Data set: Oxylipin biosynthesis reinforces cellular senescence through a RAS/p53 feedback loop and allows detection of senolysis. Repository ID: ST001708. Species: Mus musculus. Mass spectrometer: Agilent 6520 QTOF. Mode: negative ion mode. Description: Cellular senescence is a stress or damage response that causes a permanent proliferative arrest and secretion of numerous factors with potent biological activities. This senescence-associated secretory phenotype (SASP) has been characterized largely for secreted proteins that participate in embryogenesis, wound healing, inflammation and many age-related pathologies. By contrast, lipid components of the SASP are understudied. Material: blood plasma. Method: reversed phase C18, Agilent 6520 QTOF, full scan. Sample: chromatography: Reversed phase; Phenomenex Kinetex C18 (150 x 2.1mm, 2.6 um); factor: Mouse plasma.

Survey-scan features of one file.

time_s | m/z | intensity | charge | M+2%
1865 | 185.190 | 8.0e3 | - | -
1865 | 710.315 | 6.6e3 | - | -
1865 | 362.941 | 4.4e3 | - | -
1865 | 763.608 | 4.1e3 | - | -
1865 | 670.567 | 3.8e3 | - | -
1865 | 769.391 | 2.7e3 | - | -
1868 | 1034.991 | 5.3e4 | - | -
1869 | 865.587 | 7.6e3 | - | -
1869 | 80.966 | 3.5e3 | - | -
1870 | 647.616 | 3.9e3 | - | -
1871 | 199.167 | 5.0e3 | - | -
1874 | 681.571 | 6.1e3 | - | -
1874 | 750.390 | 3.0e3 | - | -
1876 | 169.086 | 4.5e3 | - | -
1876 | 465.455 | 3.1e3 | - | -
1882 | 740.524 | 1.6e4 | - | -
1882 | 701.561 | 3.6e3 | - | -
1882 | 479.454 | 2.6e3 | - | -
1883 | 814.560 | 2.1e4 | - | -
1884 | 199.164 | 3.9e3 | - | -
1886 | 815.565 | 1.2e4 | - | -
1886 | 839.571 | 5.0e3 | - | -
1886 | 229.176 | 4.2e3 | - | -
1886 | 763.623 | 3.2e3 | - | -
1886 | 682.573 | 2.7e3 | - | -
1887 | 423.419 | 3.7e3 | - | -
1887 | 762.583 | 2.6e3 | - | -
1889 | 805.456 | 4.7e3 | - | -
1889 | 658.557 | 3.5e3 | - | -
1889 | 836.425 | 3.3e3 | - | -
1891 | 741.528 | 8.0e3 | - | -
1891 | 764.524 | 6.2e3 | - | -
1891 | 157.086 | 2.8e3 | - | -
1892 | 707.626 | 3.5e3 | - | -
1894 | 83.050 | 4.4e3 | - | -
1894 | 803.602 | 3.8e3 | - | -
1894 | 257.169 | 3.6e3 | - | -
1895 | 774.636 | 1.4e4 | - | -
1895 | 845.677 | 5.8e3 | - | -
1895 | 816.569 | 3.7e3 | - | -
1895 | 321.174 | 3.6e3 | - | -
1895 | 776.639 | 3.1e3 | - | -
1896 | 129.056 | 6.6e3 | - | -
1896 | 465.460 | 2.8e3 | - | -
1896 | 297.243 | 2.8e3 | - | -
1897 | 99.081 | 6.7e3 | - | -
1897 | 765.538 | 3.5e3 | - | -
1898 | 749.391 | 8.1e3 | - | -
1898 | 771.645 | 2.6e3 | - | -
1899 | 838.562 | 7.8e3 | - | -
1901 | 704.596 | 3.2e3 | - | -
1901 | 847.682 | 3.2e3 | - | -
1901 | 491.358 | 3.0e3 | - | -
1903 | 641.573 | 3.2e4 | - | -
1903 | 804.594 | 2.7e3 | - | -
1904 | 748.387 | 1.8e4 | - | -
1904 | 878.502 | 1.0e4 | - | -
1904 | 680.611 | 3.0e3 | - | -
1905 | 395.379 | 3.5e3 | - | -
1906 | 701.566 | 3.8e3 | - | -
1906 | 423.409 | 3.4e3 | - | -
1907 | 776.418 | 1.3e4 | - | -
1907 | 378.918 | 2.7e3 | - | -
1909 | 642.575 | 1.7e4 | - | -
1909 | 423.417 | 3.7e3 | - | -
1909 | 95.050 | 3.0e3 | - | -
1912 | 329.287 | 7.6e3 | - | -
1913 | 745.626 | 6.7e4 | - | -
1913 | 767.381 | 2.5e4 | - | -
1913 | 642.567 | 4.1e3 | - | -
1913 | 865.605 | 3.1e3 | - | -
1913 | 321.179 | 2.9e3 | - | -
1914 | 195.133 | 2.6e3 | - | -
1916 | 823.444 | 8.8e3 | - | -
1916 | 777.422 | 6.0e3 | - | -
1916 | 141.049 | 2.7e3 | - | -
1916 | 325.230 | 2.6e3 | - | -
1917 | 713.608 | 2.7e3 | - | -
1919 | 743.623 | 2.3e5 | - | -
1919 | 226.978 | 8.6e3 | - | -
1919 | 740.349 | 7.2e3 | - | -
1919 | 852.476 | 4.9e3 | - | -
1919 | 321.173 | 3.6e3 | - | -
1919 | 863.621 | 3.2e3 | - | -
1919 | 807.622 | 2.7e3 | - | -
1919 | 778.423 | 2.6e3 | - | -
1920 | 153.090 | 4.0e3 | - | -
1922 | 851.475 | 1.3e4 | - | -
1922 | 1035.988 | 1.1e4 | 1 | -
1922 | 934.565 | 9.9e3 | - | -
1922 | 768.380 | 8.4e3 | 1 | -
1922 | 257.166 | 3.1e3 | - | -
1923 | 257.173 | 4.1e3 | - | -
1924 | 643.574 | 7.1e3 | 1 | -
1924 | 803.596 | 4.0e3 | - | -
1925 | 701.593 | 3.4e4 | - | -
1925 | 746.627 | 2.2e4 | - | -
1925 | 822.439 | 1.9e4 | - | -
1925 | 757.607 | 3.8e3 | - | -
1925 | 707.622 | 3.4e3 | - | -
1927 | 727.591 | 3.4e4 | - | -
1927 | 141.054 | 4.2e3 | - | -
1927 | 99.009 | 2.8e3 | - | -
1927 | 143.068 | 2.6e3 | - | -
1928 | 199.168 | 4.2e3 | - | -
1928 | 229.176 | 3.9e3 | - | -
1928 | 704.595 | 3.2e3 | - | -
1928 | 465.458 | 2.6e3 | - | -
1929 | 139.075 | 4.2e3 | - | -
1929 | 171.098 | 2.7e3 | - | -
1930 | 112.986 | 6.3e5 | - | -
1930 | 699.560 | 1.0e4 | - | -
1930 | 114.991 | 3.6e3 | - | -
1930 | 155.105 | 3.1e3 | - | -
1931 | 702.596 | 1.9e4 | - | -
1931 | 641.562 | 6.9e3 | - | -
1931 | 669.563 | 6.4e3 | - | -
1931 | 762.615 | 3.9e3 | - | -
1931 | 802.307 | 2.8e3 | 1 | -
1933 | 395.377 | 3.0e3 | - | -
1933 | 692.342 | 3.0e3 | - | -
1934 | 744.625 | 1.4e5 | - | -
1934 | 773.634 | 2.1e4 | - | -
1934 | 703.596 | 8.7e3 | - | -
1934 | 491.355 | 3.8e3 | - | -
1935 | 145.052 | 3.0e3 | - | -
1937 | 850.471 | 2.8e4 | - | -
1938 | 728.594 | 2.1e4 | - | -
1938 | 431.338 | 3.2e3 | 1 | -
1939 | 759.715 | 3.0e3 | - | -
1939 | 155.106 | 2.6e3 | - | -
1941 | 153.056 | 3.1e3 | - | -
1941 | 465.454 | 2.9e3 | - | -
1942 | 768.546 | 4.1e3 | - | -
1943 | 642.567 | 3.5e3 | - | -
1943 | 807.616 | 3.0e3 | - | -
1943 | 682.573 | 2.6e3 | - | -
1944 | 297.236 | 2.6e3 | - | -
1945 | 489.325 | 3.3e4 | - | -
1945 | 701.565 | 3.8e3 | - | -
1945 | 423.411 | 3.8e3 | - | -
1945 | 730.602 | 3.5e3 | - | -
1946 | 199.164 | 4.0e3 | - | -
1947 | 268.954 | 3.3e3 | - | -
1949 | 766.377 | 6.3e4 | - | -
1952 | 738.346 | 5.3e4 | - | -
1952 | 804.451 | 8.9e3 | - | -
1952 | 857.616 | 5.2e3 | - | -
1952 | 907.543 | 3.3e3 | - | -
1953 | 367.356 | 3.4e3 | - | -
1953 | 213.145 | 3.1e3 | - | -
1954 | 125.095 | 2.7e3 | - | -
1955 | 389.307 | 8.4e3 | - | -
1955 | 842.583 | 6.7e3 | - | -
1956 | 766.539 | 2.8e4 | 1 | -
1957 | 730.596 | 3.6e3 | - | -
1958 | 841.580 | 1.9e4 | - | -
1958 | 384.935 | 4.8e3 | - | -
1958 | 807.625 | 3.0e3 | - | -
1961 | 739.349 | 2.0e4 | - | -
1961 | 845.681 | 4.8e3 | - | -
1961 | 864.596 | 3.1e3 | - | -
1961 | 390.310 | 2.7e3 | - | -
1965 | 840.575 | 3.4e4 | - | -
1968 | 1033.988 | 2.7e5 | 1 | -
1968 | 199.167 | 4.1e3 | - | -
1968 | 257.171 | 3.6e3 | - | -
1968 | 297.240 | 3.0e3 | - | -
1971 | 1035.990 | 1.2e4 | - | -
1972 | 257.175 | 3.1e3 | - | -
1973 | 340.329 | 3.6e3 | - | -
1973 | 125.059 | 3.0e3 | - | -
1974 | 362.942 | 4.5e3 | - | -
1974 | 642.565 | 2.9e3 | - | -
1974 | 670.569 | 2.8e3 | - | -
1976 | 505.051 | 2.6e3 | - | -
1977 | 229.177 | 3.4e3 | - | -
1978 | 339.326 | 1.4e4 | - | -
1979 | 423.415 | 2.9e3 | - | -
1980 | 305.178 | 4.0e3 | - | -
1982 | 791.545 | 3.0e3 | - | -
1983 | 915.602 | 2.9e3 | - | -
1988 | 790.539 | 6.2e3 | - | -
1989 | 864.578 | 9.0e3 | 1 | -
1989 | 520.910 | 4.3e3 | - | -
1998 | 185.187 | 2.7e3 | - | -
2001 | 141.017 | 1.2e4 | - | -
2034 | 194.988 | 4.0e3 | - | -
2034 | 384.934 | 3.9e3 | - | -
2034 | 520.911 | 2.6e3 | - | -
2038 | 197.963 | 5.4e3 | - | -
2054 | 110.984 | 6.4e3 | - | -
2054 | 334.977 | 3.7e3 | - | -
2055 | 218.006 | 2.9e3 | - | -
2056 | 156.982 | 4.3e3 | - | -
2056 | 170.944 | 3.3e3 | - | -
2058 | 217.003 | 3.8e4 | - | -
2059 | 173.013 | 5.2e3 | - | -
2062 | 374.992 | 3.8e3 | - | -
2088 | 102.975 | 4.8e3 | - | -
